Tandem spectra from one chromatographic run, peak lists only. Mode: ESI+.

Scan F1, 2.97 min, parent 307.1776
89.0618   54%; 95.0926   11%; 107.0706   26%; 131.0814   10%; 133.0879   69%; 144.0788   20%; 166.0894   14%; 177.1134   26%; 178.1113   9%; 191.0772   10%; 193.0677   11%; 217.1026   11%; 218.0268   12%; 220.0686   8%; 220.1550   11%; 221.1380   17%; 244.9341   9%; 245.1490   9%; 249.0624   10%; 251.0190   9%; 260.9190   10%; 263.1089   9%; 275.1915   13%; 280.1906   9%; 283.1840   11%; 285.1678   11%; 305.1549   100%

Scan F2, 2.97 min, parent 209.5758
95.0856   63%; 143.9980   65%; 151.0252   75%; 163.0071   72%; 165.0078   76%; 165.0692   86%; 169.0952   60%; 178.0556   38%; 178.9587   86%; 179.0517   72%; 181.1201   62%; 183.0200   44%; 194.9042   54%; 196.9639   58%; 201.0673   71%; 206.0321   100%

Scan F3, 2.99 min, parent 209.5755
95.0851   100%; 97.9919   44%; 100.9887   14%; 144.0466   44%; 146.9972   36%; 156.1097   28%; 165.1033   52%; 167.8899   19%; 174.0651   38%; 182.9413   42%; 183.0206   35%; 188.9772   40%; 190.9812   40%; 197.1210   19%; 201.0659   42%; 201.8170   13%; 206.0283   33%

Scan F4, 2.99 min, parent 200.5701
95.0853   100%; 114.0568   37%; 139.0707   8%; 151.9991   48%; 153.0402   24%; 153.1973   14%; 165.0044   45%; 170.0152   51%; 179.0285   49%; 183.0254   76%; 187.0785   47%; 188.0234   25%; 191.0256   36%; 192.0584   50%; 197.9559   23%

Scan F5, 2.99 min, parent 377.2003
133.0872   3%; 136.0861   3%; 167.0680   4%; 169.1360   4%; 173.0763   5%; 175.0941   3%; 182.0002   3%; 234.8640   5%; 240.1690   3%; 254.1444   4%; 297.8920   5%; 299.9100   3%; 302.8245   4%; 306.1666   4%; 308.9933   3%; 347.1476   3%; 352.6805   6%; 353.1787   3%; 355.8596   3%; 358.8879   3%; 360.1838   3%; 366.7121   3%; 367.2206   5%; 368.8703   3%; 371.2950   3%; 374.6933   14%; 375.1920   6%; 375.6936   4%; 377.1976   100%

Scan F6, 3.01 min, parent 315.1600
108.0471   34%; 133.0864   18%; 149.0605   36%; 157.0822   36%; 167.0690   29%; 176.0394   30%; 187.1092   33%; 189.0485   15%; 191.0694   29%; 196.0898   35%; 208.8965   37%; 237.0510   26%; 248.9408   10%; 255.0766   17%; 257.1328   9%; 259.9095   36%; 267.0557   22%; 277.9069   27%; 288.9009   12%; 290.0244   18%; 293.3413   8%; 295.9086   24%; 296.9172   100%; 298.8799   33%; 306.0891   33%; 306.9100   23%

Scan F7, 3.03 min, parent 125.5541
84.9619   58%; 88.9528   98%; 89.9640   89%; 105.0396   100%; 106.9633   80%; 120.0281   46%; 123.0496   55%

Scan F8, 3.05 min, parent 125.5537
84.9588   31%; 87.0294   100%; 88.9530   35%; 89.9717   41%; 105.0348   10%; 106.9680   39%; 107.8791   16%; 114.0252   51%; 117.0498   48%; 118.0277   53%; 123.0461   47%

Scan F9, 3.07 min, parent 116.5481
87.0284   24%; 96.0321   25%; 97.9977   8%; 105.0394   100%; 114.0274   18%; 114.0441   63%

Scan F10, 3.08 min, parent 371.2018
87.0441   35%; 89.0632   38%; 111.0463   35%; 133.0860   59%; 167.0264   34%; 175.0494   37%; 188.1023   36%; 199.1261   47%; 208.1004   54%; 232.8514   62%; 235.1393   38%; 262.2232   33%; 263.1391   46%; 272.1469   40%; 274.1038   42%; 277.0600   32%; 297.1650   32%; 305.1568   51%; 308.9170   33%; 318.1686   46%; 323.8649   58%; 327.2340   34%; 332.1734   40%; 337.1486   31%; 338.1772   34%; 338.8906   62%; 347.1707   100%; 353.0987   42%; 369.1454   35%; 369.2346   48%; 371.2016   78%

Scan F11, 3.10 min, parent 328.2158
95.0856   5%; 96.0906   4%; 97.0352   3%; 97.0604   4%; 133.0857   5%; 141.0909   5%; 155.0676   4%; 168.1058   19%; 183.0761   5%; 187.0562   5%; 191.0658   3%; 196.1035   7%; 197.1006   4%; 202.0509   4%; 211.0547   4%; 214.1082   81%; 215.1099   10%; 236.8709   4%; 240.0406   4%; 243.1474   4%; 245.0073   4%; 246.0243   4%; 253.0243   4%; 254.8729   5%; 255.0453   4%; 272.9227   5%; 277.9575   4%; 282.2062   5%; 308.6984   5%; 309.0581   39%; 309.8979   4%; 309.9760   5%; 310.0571   6%; 312.0670   4%; 319.9591   5%; 328.2134   100%

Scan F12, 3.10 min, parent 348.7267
80.0562   10%; 89.0604   91%; 90.0619   7%; 124.0784   7%; 133.0865   100%; 144.0774   16%; 155.1048   9%; 166.0908   19%; 175.0071   9%; 175.0944   8%; 177.1146   51%; 178.1177   8%; 188.1039   24%; 195.1249   7%; 199.1258   14%; 210.1185   10%; 217.1046   11%; 219.1195   8%; 221.1376   18%; 230.0984   7%; 232.1367   9%; 239.1552   8%; 273.0579   11%; 283.1720   25%; 292.1109   6%; 293.1013   6%; 299.8941   6%; 305.1412   6%; 309.1889   10%; 319.0920   7%; 327.2023   20%; 333.0215   8%; 338.3964   8%; 340.2106   15%; 347.0391   7%; 347.1792   8%

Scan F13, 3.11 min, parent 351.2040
89.0609   100%; 90.0638   10%; 107.0720   11%; 133.0882   54%; 166.0912   23%; 177.1136   46%; 178.1134   8%; 188.1044   9%; 191.0539   10%; 195.1261   9%; 209.0609   8%; 210.1137   19%; 217.0980   7%; 219.0570   19%; 219.0913   11%; 219.1450   7%; 221.1496   8%; 237.0603   13%; 239.1519   17%; 255.0481   8%; 265.1554   27%; 271.9243   8%; 276.1519   7%; 283.1778   13%; 284.1914   12%; 307.1381   10%; 309.0053   7%; 318.1982   8%; 327.2031   8%; 329.8937   8%; 335.1563   11%; 340.7161   9%; 346.4156   7%; 349.1846   36%; 349.2215   7%; 351.2001   7%

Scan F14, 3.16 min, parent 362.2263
87.0421   3%; 89.0611   88%; 90.0646   8%; 102.0675   5%; 107.0716   9%; 111.0726   3%; 117.0923   3%; 124.0819   8%; 131.0712   7%; 133.0864   100%; 134.0911   6%; 135.0903   2%; 146.0924   2%; 155.0991   14%; 164.1036   5%; 175.0991   3%; 177.1129   51%; 178.1101   2%; 179.1205   2%; 186.1166   3%; 195.1209   2%; 199.1277   6%; 208.1232   2%; 219.1746   2%; 221.1377   18%; 223.1560   2%; 237.1386   2%; 239.1481   8%; 243.1496   2%; 246.9827   2%; 265.1593   2%; 276.0692   2%; 283.1740   14%; 309.1881   3%; 327.2049   3%; 353.2139   3%

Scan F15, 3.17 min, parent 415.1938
89.0602   4%; 133.0850   4%; 189.0435   15%; 207.0539   14%; 208.0584   3%; 209.0566   3%; 211.0477   2%; 225.0663   3%; 233.0698   25%; 234.0782   2%; 251.0797   15%; 252.0853   3%; 259.0867   5%; 277.0942   27%; 303.1089   3%; 304.1341   3%; 321.1122   3%; 326.1446   3%; 348.1645   7%; 349.1846   2%; 365.1504   3%; 370.1743   6%; 370.6824   4%; 381.1950   9%; 381.6959   9%; 382.1971   3%; 384.2044   2%; 391.1662   4%; 392.1876   100%; 392.6876   57%; 393.1902   13%; 393.6909   3%; 394.1843   4%; 409.1687   3%; 415.1942   2%

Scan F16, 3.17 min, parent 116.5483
97.9835   5%; 105.0411   23%; 114.0435   100%; 115.0064   14%

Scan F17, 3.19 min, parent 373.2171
86.0991   14%; 89.0614   100%; 107.0715   33%; 132.1022   15%; 133.0876   67%; 134.0941   16%; 135.0976   15%; 137.0625   15%; 158.0461   26%; 166.0927   28%; 168.0528   15%; 177.1107   22%; 181.0502   12%; 188.1030   20%; 202.1096   16%; 210.1181   44%; 253.0367   18%; 255.0401   11%; 257.1403   16%; 286.8284   13%; 287.0025   16%; 287.8326   13%; 318.8748   14%; 320.0994   32%; 321.1046   19%; 345.2375   17%; 346.1728   11%; 349.7095   15%; 353.1780   12%; 354.8943   23%; 356.0607   11%; 356.8850   15%; 362.2357   12%; 371.2137   12%

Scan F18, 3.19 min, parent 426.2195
87.0472   2%; 89.0586   3%; 99.0456   3%; 116.0729   2%; 133.0848   4%; 134.1061   2%; 152.0564   2%; 153.0725   2%; 193.0711   3%; 218.1077   2%; 220.1358   2%; 226.1011   2%; 233.0649   2%; 243.1303   2%; 248.0505   2%; 252.1336   4%; 261.1165   2%; 262.1369   2%; 275.1392   2%; 289.9417   2%; 291.0893   3%; 295.8342   2%; 300.8851   2%; 307.8998   3%; 318.6637   2%; 347.8981   2%; 348.8474   2%; 371.9991   2%; 391.2039   3%; 391.4159   3%; 396.2162   2%; 403.1836   3%; 407.2085   2%; 423.7062   4%; 424.2198   7%; 426.2146   100%

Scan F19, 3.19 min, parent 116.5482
96.0330   80%; 105.0386   100%; 105.1075   10%; 115.0056   91%

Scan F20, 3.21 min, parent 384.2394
80.0547   1%; 87.0453   3%; 89.0606   70%; 90.0648   4%; 91.0767   1%; 102.0684   10%; 107.0725   4%; 111.0741   2%; 113.0623   1%; 117.0924   2%; 120.0787   1%; 124.0814   7%; 131.0709   2%; 133.0865   100%; 134.0895   7%; 146.0940   5%; 151.0966   2%; 155.0991   16%; 164.1040   4%; 168.1085   4%; 175.0956   4%; 177.1127   59%; 178.1152   5%; 186.1185   4%; 195.1232   3%; 199.1268   10%; 219.1243   1%; 221.1384   19%; 239.1474   2%; 243.1528   4%; 265.1633   4%; 283.1753   10%; 309.1890   1%; 327.2007   4%; 371.2217   2%

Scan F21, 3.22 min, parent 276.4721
103.0567   19%; 161.0667   49%; 161.0934   20%; 174.0737   21%; 185.9054   18%; 189.0479   71%; 191.0520   16%; 196.0874   21%; 197.0859   39%; 202.1087   22%; 207.0553   100%; 218.0995   36%; 233.0680   52%; 233.8926   19%; 234.9462   39%; 235.9529   19%; 236.9582   19%; 240.1112   53%; 249.1174   22%; 251.0869   85%; 257.9713   15%; 262.1249   21%; 265.9181   18%

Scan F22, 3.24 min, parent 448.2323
87.0465   3%; 89.0651   4%; 133.0845   5%; 134.0842   2%; 139.1000   2%; 178.1154   2%; 195.0612   3%; 208.1058   2%; 230.1306   3%; 271.9173   3%; 278.0804   2%; 302.1670   2%; 303.0866   2%; 310.1138   2%; 314.8588   2%; 318.9035   3%; 321.1274   2%; 324.8426   2%; 330.9905   2%; 334.3570   3%; 362.1806   3%; 362.8495   2%; 376.8561   3%; 390.9123   3%; 393.2111   3%; 420.8363   3%; 428.2299   2%; 430.8748   2%; 436.8488   2%; 437.2258   3%; 445.2221   6%; 445.7249   20%; 446.2440   10%; 448.2294   100%

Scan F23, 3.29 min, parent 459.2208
89.0669   10%; 120.0476   9%; 133.0859   13%; 175.0933   8%; 177.1135   16%; 189.0424   19%; 193.0684   15%; 195.1156   9%; 196.1040   9%; 219.0856   9%; 233.0709   38%; 243.1223   20%; 251.0784   40%; 277.0982   28%; 296.1523   9%; 303.1363   10%; 321.1251   15%; 348.1624   13%; 351.1615   9%; 374.0775   11%; 375.0902   11%; 375.2000   12%; 392.1829   9%; 395.2173   10%; 414.1949   30%; 418.0743   25%; 425.2258   41%; 425.7298   15%; 426.2263   11%; 427.2241   10%; 435.2132   11%; 436.2168   100%; 436.7141   43%; 437.2171   20%; 437.7303   11%; 451.2319   15%

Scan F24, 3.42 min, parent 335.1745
133.0879   8%; 152.0604   3%; 174.0729   7%; 177.1109   4%; 183.0742   2%; 187.0310   2%; 189.0446   5%; 193.0716   3%; 196.0850   12%; 207.0540   7%; 218.1028   7%; 221.1366   3%; 233.0682   25%; 240.1091   10%; 251.0792   11%; 259.0873   5%; 262.1230   7%; 277.0951   21%; 284.1364   5%; 303.1273   2%; 310.9496   2%; 315.1535   3%; 321.1173   3%; 326.9098   2%; 333.0642   20%; 335.1711   100%

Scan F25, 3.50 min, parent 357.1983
89.0602   93%; 111.0752   8%; 114.0493   8%; 124.0834   9%; 133.0863   100%; 139.0532   12%; 152.0618   45%; 166.0939   9%; 174.0728   11%; 177.1145   31%; 196.0860   19%; 198.0806   9%; 207.0536   12%; 218.0968   13%; 219.1026   15%; 221.1365   29%; 231.0499   8%; 233.0690   44%; 240.1086   14%; 262.1264   10%; 271.1331   8%; 278.0916   10%; 283.1798   12%; 284.1401   13%

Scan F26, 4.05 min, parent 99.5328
79.0175   24%; 80.9918   22%; 83.0298   6%; 88.0231   100%; 89.0273   31%; 97.0299   51%

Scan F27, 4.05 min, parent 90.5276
88.0225   100%; 88.4998   30%; 88.7731   17%

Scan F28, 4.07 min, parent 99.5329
79.0194   69%; 82.0167   45%; 88.0260   100%

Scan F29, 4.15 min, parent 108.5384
88.0236   36%; 90.9461   29%; 98.5119   42%; 99.5329   100%

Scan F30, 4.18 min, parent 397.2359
103.0735   100%; 104.0780   35%; 117.0941   90%; 123.1149   47%; 133.0853   91%; 141.0896   32%; 141.1250   55%; 145.0889   46%; 177.1107   44%; 191.1267   60%; 207.0802   38%; 209.1329   38%; 234.0774   39%; 251.0728   30%; 265.1336   33%; 272.8729   41%; 273.0962   50%; 280.1879   69%; 301.9029   67%; 311.8771   56%; 317.2252   57%; 320.1146   49%; 331.1442   36%; 344.1607   68%; 347.3826   44%; 348.2249   57%; 350.8652   64%; 359.8983   38%; 363.0711   56%; 370.8734   52%; 394.2278   36%; 394.7231   41%; 395.1826   34%; 395.2101   34%

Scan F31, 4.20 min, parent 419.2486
103.0769   20%; 117.0914   5%; 147.0991   7%; 161.0660   6%; 177.1137   12%; 205.1456   11%; 207.0612   4%; 225.1548   4%; 233.7852   7%; 240.1169   6%; 242.9406   5%; 246.1397   6%; 247.0822   4%; 251.0877   4%; 254.1464   7%; 273.0980   4%; 289.1470   5%; 293.8693   4%; 294.1062   4%; 307.8925   4%; 354.8738   4%; 355.1040   5%; 374.9887   6%; 382.8296   7%; 394.8519   6%; 395.1658   5%; 397.8892   7%; 399.6693   5%; 401.8760   6%; 416.7492   10%; 417.2403   9%; 419.2456   100%

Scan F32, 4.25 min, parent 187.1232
134.9444   8%; 134.9628   11%; 150.9159   5%; 152.9522   5%; 154.9704   10%; 175.1051   16%; 187.1221   100%

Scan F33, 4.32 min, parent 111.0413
79.0193   40%; 88.0231   100%; 93.9557   34%; 96.9544   13%; 97.0365   39%; 109.0516   27%

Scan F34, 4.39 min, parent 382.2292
89.0604   5%; 103.0768   14%; 119.0994   5%; 125.0914   5%; 133.0858   4%; 147.1080   4%; 148.1037   9%; 177.1097   3%; 191.1288   3%; 193.1402   4%; 201.0880   4%; 219.1864   4%; 223.1522   4%; 238.8764   3%; 249.1063   4%; 250.1339   5%; 269.0696   4%; 303.1442   4%; 306.8948   3%; 325.0229   3%; 328.9047   5%; 329.7413   4%; 342.1794   3%; 343.8745   6%; 349.1897   3%; 356.6976   4%; 379.7177   10%; 380.1776   6%; 380.2122   8%; 382.2250   100%

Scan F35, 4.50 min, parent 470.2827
89.0617   9%; 102.0676   4%; 104.0798   5%; 117.0919   6%; 147.0992   9%; 158.0961   5%; 161.1169   7%; 180.1488   5%; 195.1221   6%; 211.0678   5%; 222.1514   4%; 226.1310   4%; 235.1611   4%; 249.1045   5%; 251.0486   5%; 293.2000   5%; 319.1738   7%; 335.0257   5%; 344.3589   6%; 358.2063   5%; 363.9737   5%; 375.1982   5%; 377.8849   13%; 389.2467   5%; 392.8064   4%; 406.9800   5%; 429.8470   5%; 431.2763   4%; 435.2446   5%; 448.2610   5%; 452.3423   7%; 452.3773   5%; 455.2313   6%; 467.5581   6%; 467.7873   12%; 470.2783   100%

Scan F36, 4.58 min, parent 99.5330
80.9962   68%; 88.0279   100%; 90.5293   70%

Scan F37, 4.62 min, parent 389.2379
85.0714   2%; 89.0594   6%; 101.0608   4%; 103.0777   15%; 117.0907   7%; 131.1047   3%; 147.1025   2%; 161.1157   4%; 172.1194   3%; 180.1065   3%; 187.1100   3%; 191.1274   2%; 270.9199   3%; 276.8661   2%; 277.0941   2%; 328.8759   3%; 332.8723   3%; 348.2002   2%; 352.8758   2%; 366.8447   3%; 370.8770   7%; 386.7250   8%; 386.8911   3%; 387.1399   2%; 387.2092   3%; 387.7149   3%; 389.2333   100%

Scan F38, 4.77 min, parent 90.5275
79.0175   28%; 88.0243   100%; 88.5636   11%

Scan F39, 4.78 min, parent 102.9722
84.9615   100%; 102.9721   30%

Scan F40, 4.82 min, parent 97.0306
78.9967   97%; 95.0353   100%

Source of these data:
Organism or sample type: Homo sapiens
Mass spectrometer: maXis
Run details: clinical group: healthy; method: C18 reverse phase, ESI positive, maXis; material: facial skin swab; extract: ethanol-water 1:1
Dataset: Shiseido skin samples
Keywords: skin, beauty products
Repository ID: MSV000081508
